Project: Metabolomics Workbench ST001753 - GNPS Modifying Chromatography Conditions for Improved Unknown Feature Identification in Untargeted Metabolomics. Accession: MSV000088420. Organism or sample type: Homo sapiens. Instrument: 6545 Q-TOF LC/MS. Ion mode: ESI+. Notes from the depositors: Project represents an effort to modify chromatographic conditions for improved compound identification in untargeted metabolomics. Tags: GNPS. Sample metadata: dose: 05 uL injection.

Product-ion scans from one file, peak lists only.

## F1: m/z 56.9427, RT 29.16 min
41.0394 8
56.9421 100

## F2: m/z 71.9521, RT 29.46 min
42.0335 13
44.0501 92
45.0336 7
55.0539 7
55.9349 19
56.0486 6
71.9520 100

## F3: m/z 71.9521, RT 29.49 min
44.0502 100
55.9389 5
55.9564 12
57.0564 15
71.9518 93

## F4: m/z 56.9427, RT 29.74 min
42.0334 2
56.9427 100

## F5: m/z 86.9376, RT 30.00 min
40.9704 7
42.9655 17
43.0177 5
53.9393 11
55.9343 8
56.9404 10
58.9338 8
68.9416 7
69.9339 100
70.9420 57

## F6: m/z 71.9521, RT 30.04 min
42.0347 15
44.0501 88
55.0548 14
55.9345 14
56.0504 7
57.0582 13
71.9520 100

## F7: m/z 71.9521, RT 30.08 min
44.0498 100
54.9379 5
55.9345 12
55.9575 17
57.0574 9
71.9523 94

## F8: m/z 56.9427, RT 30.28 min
41.0382 2
56.9419 100

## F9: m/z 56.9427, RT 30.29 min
55.9349 100
56.0503 15
56.9424 21
56.9642 3
57.0547 1

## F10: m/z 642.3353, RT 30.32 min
112.0866 1
127.0966 4
141.9579 2
155.0822 3
157.1103 4
173.0533 1
195.1116 3
207.1109 2
274.1581 2
407.2526 4
492.8462 2
528.2869 2
534.0934 1
540.3112 2
562.9410 2
579.2951 2
583.2831 3
583.6613 2
594.6591 2
597.3174 5
612.3099 4
614.3406 31
624.3206 4
625.2990 2
642.3339 100

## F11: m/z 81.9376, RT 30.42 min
62.9612 100
67.0399 27
79.0545 49

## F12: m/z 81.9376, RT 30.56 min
43.9550 48
55.9336 100
65.0364 42
80.0573 55

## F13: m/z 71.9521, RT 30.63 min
43.9528 21
44.0501 100
55.9342 16
55.9576 22
56.0498 10
57.0574 16
71.9516 94

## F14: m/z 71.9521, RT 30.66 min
42.0342 19
43.0176 5
44.0498 82
55.9345 19
55.9579 11
56.9646 5
57.0585 15
71.9520 100

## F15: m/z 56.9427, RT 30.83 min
55.9347 100
56.0499 15
56.9423 20
56.9651 7

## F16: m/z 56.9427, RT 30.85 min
55.9348 100
56.0503 16
56.9423 22
56.9649 11
57.0529 1

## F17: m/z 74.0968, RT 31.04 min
42.0330 7
44.0499 43
45.0575 13
46.0655 100
56.9346 23

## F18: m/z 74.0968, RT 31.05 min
44.0501 43
46.0654 100
49.9877 9
56.9351 8
57.0317 7
58.0295 13
58.0644 14
74.0966 49

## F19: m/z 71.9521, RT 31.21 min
44.0503 82
45.0527 11
55.9348 28
55.9577 33
57.0575 8
71.9522 100

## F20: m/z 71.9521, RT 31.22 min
42.0420 7
43.0175 2
43.0539 3
44.0504 46
55.9358 3
55.9567 5
56.0500 4
57.0581 11
71.9519 100

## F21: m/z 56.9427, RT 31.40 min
41.0251 3
42.0349 8
56.9425 100

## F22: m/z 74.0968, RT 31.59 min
44.0493 79
46.0289 14
46.0656 72
49.9876 17
56.9352 100
57.9336 9
74.0963 97

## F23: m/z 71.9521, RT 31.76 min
43.9536 7
44.0502 100
55.9348 29
55.9574 23
57.0580 27
71.9516 71

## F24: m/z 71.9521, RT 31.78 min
42.0335 17
44.0500 91
55.9350 23
55.9572 5
57.0574 13
71.9518 100

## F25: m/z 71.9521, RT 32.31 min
41.0396 3
43.9526 10
44.0503 69
55.0535 6
55.9348 28
55.9572 5
57.0567 4
71.9518 100

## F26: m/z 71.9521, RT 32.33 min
42.0341 7
44.0499 92
55.0549 5
55.9346 43
55.9581 11
71.9520 100

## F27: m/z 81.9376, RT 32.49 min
40.9881 35
53.0386 100

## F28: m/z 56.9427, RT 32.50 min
55.9348 100
55.9679 1
56.0499 12
56.9428 31
56.9650 10
57.0508 1

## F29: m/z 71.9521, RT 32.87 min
40.2262 3
41.0396 7
44.0497 76
55.0545 29
55.9340 14
55.9577 19
56.0488 6
57.0576 3
71.9526 100

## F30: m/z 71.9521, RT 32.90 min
42.0341 11
44.0504 48
44.1793 3
55.0531 4
55.9355 23
55.9562 19
56.0496 6
57.0589 11
71.9525 100

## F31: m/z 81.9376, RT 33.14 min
41.0263 100
42.0346 53
77.0400 4

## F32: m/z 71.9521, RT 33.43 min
42.0347 8
44.0502 65
55.9346 15
55.9574 16
57.0575 5
71.9520 100

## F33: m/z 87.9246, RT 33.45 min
41.0391 37
42.0345 21
44.0502 50
45.0133 6
45.0574 25
46.0166 6
46.0659 100
46.9878 98
53.9391 16
55.9342 85
55.9585 31
58.0658 6
60.0789 18
69.9376 21
70.9421 71
72.9373 26

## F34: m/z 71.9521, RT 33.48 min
42.0346 4
42.9838 3
44.0505 63
55.9353 8
55.9557 6
57.0580 13
71.9518 100

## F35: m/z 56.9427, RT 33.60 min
40.0261 5
54.9374 3
56.9424 100

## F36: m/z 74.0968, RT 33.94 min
43.0187 13
44.0506 43
46.0659 100
46.5096 10
56.9357 41
58.0292 6
74.0959 13

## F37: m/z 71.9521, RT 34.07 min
42.0339 5
44.0504 99
55.9346 10
55.9567 8
57.0572 12
71.9517 100

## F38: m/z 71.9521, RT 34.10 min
42.0338 9
44.0500 87
55.9347 32
56.0494 17
71.9519 100

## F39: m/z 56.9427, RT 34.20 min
55.9349 100
56.0501 18
56.0834 1
56.9429 23
56.9653 5
57.0540 1

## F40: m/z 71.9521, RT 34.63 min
42.0346 4
44.0504 73
55.0538 4
55.9350 31
55.9571 13
56.0505 8
71.9520 100
